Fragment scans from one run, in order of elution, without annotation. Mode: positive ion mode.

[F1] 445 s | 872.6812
184.073 21
814.632 100

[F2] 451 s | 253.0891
59.063 53
88.940 2
114.954 4
116.968 71
134.979 6
152.987 4
195.036 100
253.089 9

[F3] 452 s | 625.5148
121.113 3
163.147 4
221.083 12
281.054 16
311.260 61
339.288 43
575.502 13
625.512 100

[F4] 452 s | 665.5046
384.146 6
385.150 3
439.225 3
440.205 8
441.207 5
441.226 3
495.265 2
496.269 11
497.272 23
552.327 14
553.310 5
553.333 10
553.358 7
608.392 1
609.396 44
665.504 100

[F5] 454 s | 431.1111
116.970 21
134.976 4
152.991 4
195.036 65
237.082 100
237.115 2
371.017 3
431.109 16

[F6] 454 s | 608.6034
327.082 8
328.077 8
383.145 16
383.159 5
384.144 12
384.160 3
439.208 27
440.205 39
495.251 3
495.265 11
495.289 5
496.267 76
496.305 2
551.328 22
551.364 4
552.331 100
608.610 5

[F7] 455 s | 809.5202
184.073 11
217.018 6
615.497 27
615.534 2
626.521 6
626.545 3
626.581 46
629.607 2
750.503 3
750.575 100
750.648 2
791.652 2
807.047 5

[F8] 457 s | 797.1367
184.074 19
439.199 35
495.262 100
551.324 42
607.384 21
737.537 34

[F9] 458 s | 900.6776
86.098 4
184.076 19
185.074 1
195.035 1
198.091 2
237.083 5
238.079 2
586.592 1
602.340 1
602.359 5
781.505 2
840.582 1
841.557 1
870.627 2
900.682 100

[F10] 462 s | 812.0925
86.098 10
184.073 69
184.088 15
628.588 44
628.614 32
631.614 32
751.587 7
752.582 100
752.622 34

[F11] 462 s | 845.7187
184.074 30
787.597 5
787.669 100
845.710 34

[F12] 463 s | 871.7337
184.074 21
813.682 100

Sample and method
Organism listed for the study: Homo sapiens/Rattus norvegicus
Method: QTOF positive mode
Data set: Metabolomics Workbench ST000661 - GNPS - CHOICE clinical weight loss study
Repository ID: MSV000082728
